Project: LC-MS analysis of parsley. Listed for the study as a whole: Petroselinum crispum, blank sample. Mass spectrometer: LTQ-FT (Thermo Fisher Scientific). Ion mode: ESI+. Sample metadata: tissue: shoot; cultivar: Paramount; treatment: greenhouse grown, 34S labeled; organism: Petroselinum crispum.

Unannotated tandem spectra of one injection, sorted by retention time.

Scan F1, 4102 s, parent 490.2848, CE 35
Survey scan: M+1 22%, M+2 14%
365.0626 <10000>
454.5295 <415>

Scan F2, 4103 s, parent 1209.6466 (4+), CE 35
544.3951 <681>
557.3057 <1655>
558.5062 <1255>
657.8694 <542>
949.7788 <1572>
956.6119 <759>
1103.1301 <846>
1120.8584 <1420>
1164.0891 <1309>
1164.8296 <1014>
1261.9739 <5684>
1264.3110 <722>
1352.1469 <909>
1356.2633 <4270>
1382.0402 <970>
1394.5114 <853>
1426.9259 <3655>
1427.7339 <2408>
1436.9506 <638>
1470.7920 <3533>
1471.5372 <1908>
1476.6534 <10000>
1477.8812 <930>
1478.7037 <933>
1480.0831 <646>
1494.4188 <665>
1539.0021 <973>
1766.4794 <561>

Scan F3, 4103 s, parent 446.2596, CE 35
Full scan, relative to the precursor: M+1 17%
169.1567 <508>
226.9595 <426>
314.2639 <529>
321.0140 <10000>
341.0893 <486>
354.8635 <419>
383.0843 <1241>
427.7672 <1426>
429.4823 <407>

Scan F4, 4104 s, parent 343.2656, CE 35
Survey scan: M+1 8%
314.3521 <1192>
325.2089 <10000>

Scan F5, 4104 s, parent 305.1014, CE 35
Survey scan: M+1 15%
202.9761 <10000>

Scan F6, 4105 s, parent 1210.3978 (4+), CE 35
466.7722 <1641>
768.5840 <1821>
771.9396 <1422>
795.6263 <1377>
842.4517 <1929>
1018.4050 <2610>
1036.4761 <1941>
1054.6826 <5015>
1102.8887 <1649>
1168.5929 <2764>
1173.4905 <1575>
1192.5177 <1521>
1255.5049 <1301>
1260.7966 <2664>
1261.5767 <6958>
1331.9937 <3403>
1350.0444 <4807>
1355.7574 <6621>
1393.5293 <10000>
1426.9963 <8218>
1427.7244 <5757>
1450.6400 <2368>
1460.2336 <1547>
1470.3491 <8809>
1476.4349 <9741>
1477.7125 <1576>
1619.7611 <1754>
1631.4933 <1313>

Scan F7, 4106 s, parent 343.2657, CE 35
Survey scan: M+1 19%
307.2008 <540>
314.3243 <1792>
315.3194 <854>
325.3486 <10000>

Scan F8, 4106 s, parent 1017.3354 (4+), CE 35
319.3426 <2576>
365.0187 <1477>
630.8408 <3315>
716.4533 <6348>
762.2197 <3303>
772.9960 <2432>
779.8011 <1483>
786.5410 <2019>
802.2949 <2568>
819.7048 <2206>
825.3125 <4441>
888.3030 <2905>
908.0681 <2947>
913.0828 <3845>
956.1858 <3491>
990.1973 <5679>
1116.1345 <1492>
1117.4346 <4004>
1183.0223 <4541>
1223.9680 <3247>
1247.6912 <8096>
1455.9539 <10000>
1652.7839 <3994>

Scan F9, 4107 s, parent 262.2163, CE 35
203.1068 <10000>
244.0720 <596>

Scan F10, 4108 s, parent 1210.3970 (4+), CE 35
775.2545 <526>
986.5934 <525>
1054.6421 <604>
1055.3427 <499>
1164.4226 <1193>
1252.5839 <1748>
1255.5602 <508>
1256.1699 <953>
1261.7987 <1954>
1297.7566 <784>
1347.4122 <779>
1358.0018 <851>
1393.7753 <2886>
1394.6405 <819>
1427.3319 <2671>
1427.9353 <410>
1449.9160 <1344>
1464.2490 <1204>
1470.2426 <2817>
1470.8602 <2299>
1476.3867 <10000>
1477.0201 <828>
1478.6250 <541>
1485.4247 <680>
1557.8156 <400>
1719.1517 <964>
1914.8665 <540>

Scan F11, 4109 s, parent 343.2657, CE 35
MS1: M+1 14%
307.2313 <460>
314.3710 <1277>
315.3932 <579>
325.1380 <10000>

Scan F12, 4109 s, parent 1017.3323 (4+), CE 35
519.2463 <7358>
591.0544 <6133>
611.8999 <3062>
641.1954 <3433>
800.6666 <3630>
805.6508 <2866>
806.3057 <4905>
815.7875 <7344>
855.2848 <5483>
857.7178 <5273>
870.4531 <2864>
878.7295 <4307>
890.4033 <9634>
896.2725 <2869>
924.3875 <6621>
970.3876 <4629>
979.5291 <3005>
989.8132 <5732>
997.9658 <3430>
1097.9871 <2712>
1131.8569 <10000>
1154.8563 <7031>
1289.6877 <9316>
1364.1011 <3411>
1371.7314 <3623>
1504.3580 <5850>
1865.0629 <3245>
1947.7665 <3252>

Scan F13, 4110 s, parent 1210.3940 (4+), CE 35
834.7605 <1090>
1054.6967 <417>
1255.5342 <2385>
1261.6055 <2522>
1349.9543 <458>
1356.1462 <1241>
1393.3070 <675>
1427.1376 <1132>
1464.3646 <562>
1470.3826 <2346>
1476.3351 <10000>
1512.9105 <468>
1891.4436 <701>

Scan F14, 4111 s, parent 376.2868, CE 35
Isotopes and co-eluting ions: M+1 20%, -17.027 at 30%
113.0089 <1362>
170.9167 <945>
192.7909 <441>
202.1521 <571>
271.1854 <672>
280.1711 <547>
285.1108 <891>
292.8887 <811>
299.3099 <551>
313.9653 <1536>
327.4010 <522>
330.2520 <692>
331.2747 <1127>
332.2258 <441>
333.2261 <906>
340.6696 <885>
341.3544 <493>
345.0916 <840>
347.9995 <447>
358.2609 <10000>
359.1682 <3062>
361.3515 <670>
366.7187 <1521>

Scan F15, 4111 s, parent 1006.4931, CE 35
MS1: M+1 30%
697.3663 <4763>
769.2769 <453>
808.4182 <427>
826.4653 <1809>
844.4260 <10000>
859.1337 <426>

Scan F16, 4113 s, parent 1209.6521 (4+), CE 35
490.3009 <1848>
977.3563 <3667>
1037.7656 <5664>
1047.4226 <3972>
1054.6273 <3455>
1080.4957 <3066>
1118.8901 <1694>
1184.3893 <1984>
1193.1388 <4529>
1261.3339 <4277>
1393.0969 <1548>
1419.2653 <5366>
1469.9803 <10000>
1475.7621 <7798>
1552.7000 <4382>
1604.4720 <2000>
1609.9930 <7295>
1819.6790 <2155>

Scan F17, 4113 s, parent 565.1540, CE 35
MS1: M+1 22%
271.0557 <10000>
433.0451 <4204>
546.3873 <510>

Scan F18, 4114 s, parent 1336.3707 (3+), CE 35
868.3135 <1127>
877.3016 <1371>
1019.0796 <2323>
1036.3899 <1343>
1037.2748 <1531>
1038.0889 <1231>
1054.0756 <2081>
1062.8523 <2463>
1081.3738 <3662>
1116.0603 <3589>
1167.1609 <1653>
1169.2527 <2130>
1267.2501 <1116>
1283.1635 <1857>
1369.3077 <2754>
1370.1527 <4299>
1370.7708 <2421>
1418.9500 <4873>
1420.2118 <5420>
1420.9196 <1033>
1474.9904 <3796>
1475.9259 <8896>
1476.7220 <7622>
1477.3717 <2498>
1525.7953 <2064>
1617.4395 <6074>
1618.3925 <10000>
1619.0392 <1497>

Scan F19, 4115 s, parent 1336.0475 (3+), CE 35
491.2147 <489>
599.3376 <1055>
627.1182 <513>
755.0347 <528>
771.0781 <2756>
773.0285 <1234>
1036.3107 <1199>
1038.1440 <2747>
1167.4611 <600>
1170.4749 <518>
1214.6172 <662>
1215.3262 <2065>
1216.7960 <706>
1249.7214 <600>
1266.2726 <2238>
1268.4434 <2937>
1310.5416 <471>
1370.0624 <6948>
1371.2115 <4343>
1419.8019 <4048>
1420.5809 <3335>
1476.0905 <10000>
1477.1527 <6411>
1478.5441 <460>
1484.9158 <746>
1609.7510 <592>
1617.6581 <5283>
1618.5775 <5664>

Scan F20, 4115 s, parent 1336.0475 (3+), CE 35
496.6173 <634>
510.0757 <608>
608.0419 <729>
771.7147 <1570>
772.7391 <1128>
773.7219 <1129>
1036.1050 <1467>
1037.1827 <1591>
1081.6406 <941>
1167.5559 <850>
1169.2910 <714>
1170.3719 <611>
1187.6694 <1015>
1216.1207 <1475>
1217.0851 <658>
1266.3547 <1821>
1267.1392 <1134>
1268.1472 <1267>
1369.9866 <3982>
1370.6746 <4724>
1371.5066 <5405>
1420.3137 <5767>
1421.3278 <2020>
1476.7190 <7803>
1477.7183 <7715>
1569.9657 <1085>
1618.2721 <10000>
1619.2294 <5137>

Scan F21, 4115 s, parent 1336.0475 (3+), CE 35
771.1393 <1425>
1036.4611 <426>
1038.0430 <1012>
1054.2952 <707>
1130.4976 <1057>
1167.3391 <1004>
1215.6062 <587>
1266.2391 <1577>
1267.6279 <1304>
1268.6909 <424>
1369.1436 <1598>
1369.9363 <2334>
1370.7434 <2708>
1419.4049 <2632>
1420.2480 <1334>
1475.1658 <943>
1476.0487 <10000>
1476.7781 <3647>
1617.3062 <5327>
1618.2533 <3118>
1844.7692 <427>

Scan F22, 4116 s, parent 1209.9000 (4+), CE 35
416.5174 <1519>
487.1301 <5723>
725.5665 <1351>
885.1896 <5557>
1011.5066 <1840>
1047.9463 <5571>
1136.9548 <2166>
1141.3302 <4446>
1163.7753 <1837>
1173.5535 <4099>
1248.9807 <4128>
1393.0765 <9072>
1457.3140 <7852>
1469.9845 <8589>
1475.9313 <10000>
1685.0651 <3643>

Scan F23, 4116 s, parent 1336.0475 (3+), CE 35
626.0454 <577>
770.9510 <852>
771.9734 <770>
1007.9148 <643>
1036.1448 <673>
1037.2040 <1028>
1038.0745 <915>
1081.4674 <1278>
1132.0183 <905>
1151.5490 <544>
1169.3428 <806>
1216.2355 <1251>
1250.1978 <1171>
1268.2899 <1958>
1370.6528 <4478>
1371.4623 <3557>
1372.2034 <1713>
1419.4524 <556>
1420.3864 <3691>
1421.1039 <1816>
1476.1904 <3325>
1477.1263 <10000>
1477.9764 <3257>
1526.6971 <551>
1618.0309 <1155>
1618.8856 <7246>
1619.9436 <3088>
1824.2531 <623>

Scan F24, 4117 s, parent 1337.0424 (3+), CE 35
624.0178 <785>
771.0463 <893>
773.1648 <773>
1036.1769 <1901>
1037.4766 <1251>
1038.1840 <1058>
1039.0159 <420>
1081.3445 <1127>
1128.0096 <606>
1131.1222 <740>
1168.0922 <401>
1215.7227 <1110>
1249.4495 <580>
1266.0714 <746>
1267.9319 <814>
1370.2355 <4824>
1371.1964 <3325>
1419.7316 <4011>
1420.5054 <3022>
1476.1449 <10000>
1477.1819 <5342>
1617.6636 <6807>
1618.7207 <3469>
1619.6382 <458>
1691.7239 <612>
1749.1741 <1039>

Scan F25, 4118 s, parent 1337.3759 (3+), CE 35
770.9189 <599>
772.2574 <884>
773.1962 <948>
870.4149 <648>
1011.3701 <403>
1036.1528 <735>
1038.0459 <1543>
1081.7007 <598>
1128.3774 <933>
1167.0227 <783>
1168.9924 <845>
1170.6456 <444>
1215.9929 <591>
1266.3958 <689>
1267.5791 <621>
1268.3623 <611>
1369.8527 <1217>
1370.4675 <1987>
1371.4172 <4185>
1419.7699 <1976>
1420.5609 <2129>
1421.3000 <2086>
1475.9758 <3093>
1476.8003 <10000>
1477.7909 <2820>
1618.1302 <5635>
1619.2313 <2607>
1748.8368 <550>

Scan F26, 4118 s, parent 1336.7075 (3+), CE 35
624.1720 <1309>
625.4576 <553>
770.8365 <1401>
771.8502 <583>
1008.2205 <528>
1036.2118 <2384>
1037.4607 <678>
1038.2820 <818>
1078.6858 <665>
1080.3901 <525>
1167.2815 <1263>
1187.7373 <722>
1209.7965 <920>
1266.4231 <941>
1267.3274 <965>
1268.2346 <2269>
1305.5422 <1194>
1369.6993 <7241>
1370.6870 <2512>
1371.5267 <473>
1419.0963 <3113>
1419.9088 <7021>
1475.4889 <4248>
1476.2452 <5723>
1476.8580 <5571>
1478.2882 <1104>
1617.1569 <2803>
1618.1622 <10000>

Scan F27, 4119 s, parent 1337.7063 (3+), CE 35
771.0465 <750>
772.9312 <1862>
1036.2368 <516>
1037.2493 <793>
1038.1003 <1111>
1080.5779 <664>
1169.2229 <584>
1216.6233 <2703>
1249.4633 <685>
1266.7194 <717>
1268.4369 <2161>
1269.3475 <662>
1370.6150 <3833>
1371.3820 <2008>
1372.3706 <562>
1420.0802 <1617>
1420.9625 <3643>
1421.9753 <669>
1476.1609 <2461>
1477.1400 <10000>
1478.1735 <3123>
1479.1113 <658>
1526.7939 <526>
1527.5295 <826>
1618.1305 <3301>
1618.8397 <5601>
1619.6742 <3115>
1741.3411 <481>

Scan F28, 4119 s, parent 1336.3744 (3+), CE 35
770.8328 <1533>
857.6373 <846>
1007.5853 <852>
1035.9841 <2205>
1080.5254 <1179>
1168.0419 <1162>
1185.9839 <885>
1216.3507 <844>
1265.2388 <925>
1266.2358 <2177>
1268.3214 <1005>
1278.5605 <953>
1369.1265 <1199>
1370.0564 <7690>
1418.6852 <1989>
1419.4135 <2649>
1420.3911 <1194>
1475.6433 <9321>
1476.3699 <10000>
1477.1400 <1014>
1560.2631 <1392>
1608.2731 <1920>
1608.9230 <793>
1616.8168 <2617>
1617.7860 <7900>
1618.7189 <1365>
1632.5349 <1086>
1691.2474 <748>

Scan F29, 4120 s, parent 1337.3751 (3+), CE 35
608.3394 <511>
624.1271 <688>
771.1262 <455>
772.1394 <451>
773.1057 <687>
1036.0731 <1702>
1038.2698 <2871>
1039.1643 <474>
1054.3806 <454>
1082.3036 <723>
1128.5978 <723>
1167.3762 <569>
1169.4174 <790>
1187.3352 <567>
1215.3550 <590>
1267.8047 <1034>
1268.4541 <1495>
1370.4231 <7275>
1371.4192 <3848>
1372.5193 <1082>
1419.8224 <3018>
1420.5747 <1854>
1421.2714 <2225>
1475.6290 <2059>
1476.6447 <10000>
1477.5228 <8101>
1618.0914 <7578>
1619.1143 <6519>

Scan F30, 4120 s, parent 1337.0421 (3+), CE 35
624.3571 <894>
771.1292 <992>
772.1478 <903>
773.0201 <693>
1036.2308 <2123>
1037.2607 <944>
1038.1389 <2231>
1167.2222 <921>
1168.3003 <1025>
1169.5670 <1201>
1216.0139 <709>
1266.2212 <1055>
1268.2449 <1582>
1369.4001 <1161>
1370.0332 <4138>
1370.7635 <4106>
1371.5939 <1628>
1419.4269 <5420>
1420.3495 <4766>
1420.9790 <1112>
1475.8751 <9331>
1476.8534 <10000>
1477.6143 <1992>
1526.1940 <754>
1609.7540 <626>
1617.8186 <6553>
1618.6975 <7021>
1749.8044 <890>

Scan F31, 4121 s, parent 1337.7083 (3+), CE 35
626.2993 <701>
773.0620 <1824>
1035.9476 <792>
1037.2681 <1268>
1038.0848 <1917>
1039.0212 <596>
1169.3307 <1171>
1216.9939 <1661>
1228.7400 <458>
1266.4275 <551>
1267.9529 <1326>
1297.9272 <413>
1370.4929 <4207>
1371.3781 <4548>
1372.3364 <1246>
1419.7737 <1531>
1420.4960 <4497>
1421.4525 <2720>
1476.6582 <8242>
1477.4320 <10000>
1478.0731 <3638>
1526.4712 <440>
1610.5938 <592>
1617.9890 <3149>
1618.8971 <8594>
1619.6935 <2798>
1750.0710 <817>
1750.8954 <453>

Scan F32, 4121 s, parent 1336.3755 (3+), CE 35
606.5096 <427>
673.1781 <410>
771.0316 <2078>
1036.1310 <1913>
1036.9054 <472>
1038.0312 <720>
1166.6624 <1168>
1167.7979 <781>
1169.6576 <833>
1215.4480 <1252>
1266.6440 <754>
1268.1359 <1792>
1369.2631 <3674>
1369.8672 <1000>
1419.2023 <4211>
1420.2307 <572>
1475.8578 <10000>
1476.6010 <2274>
1524.6298 <641>
1569.0824 <1148>
1616.9877 <1992>
1617.9247 <1227>

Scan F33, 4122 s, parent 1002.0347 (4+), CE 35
511.1393 <2271>
686.6045 <1903>
692.3223 <2290>
764.2148 <1339>
771.1063 <1918>
773.0919 <1554>
821.3304 <1302>
840.2278 <2377>
841.3302 <1799>
914.4420 <2106>
940.6475 <1198>
985.1321 <2098>
1035.9147 <1277>
1053.8738 <1550>
1079.2710 <5410>
1080.2344 <2703>
1081.7200 <10000>
1130.2208 <4141>
1131.4907 <2771>
1165.9585 <2183>
1166.8309 <3767>
1170.2332 <1689>
1187.3209 <1538>
1188.1154 <1895>
1215.9586 <4404>
1216.7277 <1487>
1221.6885 <1825>
1272.4099 <1194>

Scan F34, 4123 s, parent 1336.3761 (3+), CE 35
491.2847 <978>
625.9161 <1610>
770.4006 <758>
771.1071 <1046>
1036.2557 <4722>
1054.0040 <914>
1080.2622 <3284>
1081.0774 <1526>
1095.4094 <812>
1128.6532 <1926>
1167.3799 <2878>
1198.7839 <1664>
1266.3130 <3176>
1267.2986 <1431>
1268.2729 <3894>
1369.3315 <3816>
1370.5398 <2751>
1419.7457 <4832>
1475.1570 <8433>
1475.8518 <10000>
1476.6929 <5049>
1499.8251 <1301>
1560.5310 <951>
1609.8619 <882>
1616.8279 <5112>
1617.6245 <8843>
1618.4573 <1289>
1845.8378 <2065>

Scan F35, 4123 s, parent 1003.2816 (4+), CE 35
588.9785 <1130>
626.0066 <3774>
758.3950 <1167>
759.9575 <1312>
770.9712 <1462>
779.6060 <3550>
793.5021 <1978>
822.5074 <2213>
840.3900 <2673>
914.5291 <2646>
915.1526 <2993>
923.3405 <1533>
924.0654 <1610>
1007.1295 <1476>
1079.3835 <3875>
1080.0935 <4182>
1081.2744 <10000>
1082.2754 <4163>
1092.9652 <1247>
1130.7797 <5049>
1131.6246 <1812>
1166.8591 <4551>
1188.2732 <1484>
1215.8062 <9683>
1216.6572 <3025>
1249.2977 <1149>
1370.5350 <4519>
1477.0199 <1382>

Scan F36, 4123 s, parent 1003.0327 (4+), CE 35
491.2359 <2267>
711.2300 <2147>
823.4001 <1484>
840.4319 <3867>
868.5427 <1473>
872.9862 <2654>
914.0778 <5156>
984.0848 <2537>
985.5430 <1703>
1036.1138 <1692>
1068.9827 <3245>
1074.4043 <1440>
1075.7422 <1859>
1079.0641 <6699>
1079.7336 <3142>
1080.9226 <7632>
1081.7036 <8555>
1128.4558 <4307>
1131.4291 <3958>
1187.1821 <1901>
1204.0752 <3586>
1215.2628 <7930>
1216.1654 <5454>
1217.0758 <1971>
1369.9075 <1823>
1370.7847 <10000>
1649.5349 <1526>
1669.7369 <1699>

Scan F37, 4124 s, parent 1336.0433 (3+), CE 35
771.0371 <2966>
832.6339 <1534>
849.7926 <1204>
1011.7866 <451>
1127.7177 <778>
1167.0142 <672>
1203.4932 <769>
1207.8132 <2307>
1273.6506 <671>
1306.4773 <3022>
1369.8965 <4641>
1383.6223 <988>
1419.5287 <5425>
1420.5682 <1221>
1475.0925 <3479>
1475.7001 <4944>
1549.2697 <770>
1608.5774 <4590>
1617.3073 <10000>
1618.5126 <2288>
1621.5084 <2197>
1747.9127 <833>
1967.8630 <2250>

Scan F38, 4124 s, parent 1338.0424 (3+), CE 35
590.4834 <630>
641.1606 <768>
771.1567 <740>
773.1627 <1488>
874.8562 <788>
1010.5422 <756>
1038.0925 <1268>
1124.1500 <663>
1129.4474 <1121>
1169.3007 <1575>
1216.7767 <1965>
1268.0858 <1225>
1269.2136 <1510>
1270.2919 <1790>
1275.5730 <1210>
1319.5510 <861>
1371.4425 <9102>
1372.5892 <2106>
1420.7765 <4722>
1421.5293 <4741>
1422.3363 <1234>
1477.0836 <5674>
1477.8802 <6895>
1478.7562 <1685>
1605.4335 <778>
1618.5167 <1630>
1619.2069 <10000>
1620.3098 <1874>

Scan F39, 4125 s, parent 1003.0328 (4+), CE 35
509.1915 <1691>
737.1019 <1058>
770.9216 <1807>
834.0542 <1278>
840.3405 <2406>
875.8909 <1440>
915.1827 <2108>
922.9645 <2598>
971.3684 <1504>
1036.3271 <1091>
1038.1272 <1117>
1078.9805 <4619>
1079.7963 <4336>
1081.0198 <10000>
1081.7124 <6465>
1128.0962 <3916>
1129.6394 <1742>
1130.5422 <4473>
1131.7480 <4814>
1166.5094 <8901>
1168.9341 <1467>
1215.5310 <1504>
1216.5886 <2727>
1257.4099 <2073>
1371.2606 <2754>
1414.7996 <1235>
1428.0673 <1561>
1526.7560 <1238>

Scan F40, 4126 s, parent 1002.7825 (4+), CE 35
310.1064 <1030>
343.9356 <1085>
624.7975 <2416>
693.2162 <1759>
736.1918 <1909>
773.0596 <1118>
779.1779 <951>
780.0988 <861>
788.6042 <816>
822.9426 <940>
840.2437 <4602>
862.4110 <1035>
905.4539 <3118>
927.4681 <893>
943.6080 <1532>
1078.6279 <2898>
1080.3970 <956>
1081.2614 <1749>
1129.5759 <1091>
1130.7410 <10000>
1166.7905 <2125>
1167.4880 <857>
1214.7096 <815>
1215.7671 <1342>
1222.8127 <1377>
1248.4265 <2549>
1255.7175 <815>
1419.8412 <1669>

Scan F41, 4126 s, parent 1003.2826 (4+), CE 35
364.0908 <1565>
493.3778 <1406>
693.2806 <1155>
770.9978 <2148>
772.8669 <1205>
780.6595 <1143>
791.2568 <1484>
840.5054 <5332>
914.2919 <1436>
924.2607 <1575>
947.2542 <1255>
975.6012 <1315>
984.8115 <5674>
1079.1591 <4033>
1079.8955 <5005>
1081.3567 <10000>
1082.3186 <3289>
1128.3557 <4963>
1130.0709 <1458>
1131.7002 <1787>
1166.9116 <5532>
1188.2876 <2343>
1215.6411 <7065>
1216.6785 <4858>
1369.0446 <1396>
1370.7286 <4866>
1477.6041 <1337>
1485.7218 <1183>

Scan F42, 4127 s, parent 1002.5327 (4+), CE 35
503.4651 <1539>
631.2958 <2861>
640.4379 <2440>
744.8743 <1877>
765.3235 <6040>
773.3973 <1752>
791.7953 <2764>
822.0898 <3003>
837.4305 <4089>
840.4895 <6191>
864.8130 <2764>
867.8826 <2042>
873.5027 <2993>
914.0144 <3486>
930.2521 <3809>
943.5616 <3040>
1080.4027 <8452>
1081.2188 <4370>
1127.9862 <7412>
1166.1864 <10000>
1166.8628 <1639>
1168.9158 <2561>
1215.5267 <5986>
1267.4948 <2878>
1370.7649 <4207>
1419.3870 <3689>
1484.8699 <3347>
1712.4910 <2781>

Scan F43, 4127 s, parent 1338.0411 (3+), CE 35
511.1012 <1016>
623.8678 <1000>
773.1578 <2308>
1037.9302 <2220>
1039.2703 <1005>
1040.0054 <1128>
1082.3218 <2732>
1169.6580 <960>
1170.3862 <1030>
1217.0853 <1368>
1250.1560 <978>
1268.2676 <1449>
1370.1875 <2338>
1371.2913 <4111>
1371.9774 <7188>
1372.8381 <1787>
1420.0928 <2362>
1420.8931 <1337>
1421.6144 <1958>
1477.1136 <10000>
1477.7302 <8086>
1478.6322 <1447>
1570.8711 <1141>
1611.3439 <1161>
1618.6316 <5449>
1619.3014 <9561>
1620.1486 <1842>
1622.9265 <1359>

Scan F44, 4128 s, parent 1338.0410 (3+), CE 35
626.1537 <1442>
770.8867 <1247>
772.2108 <829>
773.0228 <1328>
1021.0109 <1302>
1038.3950 <925>
1040.1154 <1085>
1079.8711 <782>
1082.1886 <998>
1169.1417 <1561>
1170.6433 <1271>
1216.8040 <2644>
1268.3086 <823>
1269.3429 <2186>
1370.9331 <4016>
1371.5773 <7827>
1372.6914 <1741>
1420.7926 <4712>
1421.7247 <1338>
1458.9513 <1000>
1477.1552 <9009>
1477.7762 <10000>
1478.7594 <3591>
1479.8301 <998>
1502.2493 <803>
1528.2620 <1398>
1618.7361 <9297>
1619.3752 <6704>

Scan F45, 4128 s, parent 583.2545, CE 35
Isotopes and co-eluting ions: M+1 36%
269.2700 <567>
297.1085 <10000>
299.2380 <1108>
539.3613 <457>
565.3089 <2136>
566.2878 <445>

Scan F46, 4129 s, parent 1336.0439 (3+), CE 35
570.1862 <2189>
868.2378 <1171>
882.0819 <920>
1011.0814 <1829>
1037.0922 <2382>
1078.2949 <2957>
1122.2180 <1278>
1150.6553 <1525>
1186.0601 <674>
1214.3561 <2482>
1237.1685 <1344>
1255.7207 <2275>
1370.4948 <1780>
1418.5214 <616>
1460.7633 <2076>
1475.0029 <799>
1475.7930 <10000>
1559.5892 <2115>
1607.9291 <2681>
1609.1230 <615>
1610.1052 <495>
1634.0123 <1394>

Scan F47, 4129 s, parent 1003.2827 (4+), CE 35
364.0262 <1353>
508.6811 <1462>
625.6082 <1492>
772.1764 <2024>
773.4042 <1311>
840.0890 <1440>
840.9612 <1887>
874.2474 <2979>
913.6738 <4497>
924.8990 <1298>
985.6090 <1321>
1075.6523 <1320>
1079.3579 <5820>
1081.3770 <10000>
1082.0879 <5454>
1128.1937 <3755>
1129.7844 <2208>
1130.9885 <9204>
1131.9091 <1766>
1166.3582 <3545>
1167.0256 <2825>
1169.5690 <1376>
1215.4924 <7842>
1216.2823 <7114>
1249.5535 <1517>
1370.5883 <6743>
1371.4030 <1744>
1477.2393 <2118>

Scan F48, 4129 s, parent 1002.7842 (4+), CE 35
490.5924 <1061>
623.6328 <1350>
693.3002 <2534>
753.2269 <1412>
758.3436 <1608>
786.3571 <1058>
808.2943 <1975>
822.5758 <1459>
840.3596 <3401>
867.6434 <1382>
873.3116 <4924>
874.4919 <1544>
883.2358 <1527>
914.1938 <2793>
927.4072 <1735>
984.3583 <3364>
1079.0439 <1558>
1080.0426 <10000>
1081.6393 <5352>
1128.1718 <1351>
1129.5219 <3323>
1130.4907 <3726>
1159.8770 <1176>
1166.6085 <9004>
1187.5889 <1058>
1214.9762 <4839>
1219.2499 <1190>
1263.9788 <1842>

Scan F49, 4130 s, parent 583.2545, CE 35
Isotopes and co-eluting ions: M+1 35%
269.1214 <639>
297.1050 <10000>
299.1725 <1086>
539.3116 <573>
565.2820 <2118>
566.3007 <476>

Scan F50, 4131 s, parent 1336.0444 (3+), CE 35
509.0154 <2925>
753.3038 <1281>
763.2043 <3108>
1035.8328 <6226>
1079.2754 <3560>
1126.9719 <3357>
1215.9609 <2194>
1222.5652 <2817>
1249.8169 <3059>
1303.6461 <3567>
1309.2648 <10000>
1420.2133 <3496>
1475.8651 <8896>
1617.3087 <9468>
1617.9335 <1414>
1618.8652 <6616>
1642.8485 <2084>

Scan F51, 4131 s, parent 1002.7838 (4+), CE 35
307.1763 <685>
366.7623 <831>
447.0023 <800>
496.2222 <800>
705.4727 <1007>
711.5550 <685>
840.2219 <2103>
840.9418 <1074>
870.3645 <839>
885.9535 <2454>
924.1206 <988>
984.0928 <720>
1046.7404 <1119>
1068.5862 <1357>
1078.1763 <1223>
1079.4287 <10000>
1082.2322 <1899>
1107.4358 <1105>
1130.4525 <1923>
1131.6345 <1183>
1166.6926 <1157>
1167.5549 <934>
1169.5796 <986>
1186.8119 <1659>
1215.1997 <3811>
1216.2744 <3906>
1217.6567 <720>
1371.5000 <827>
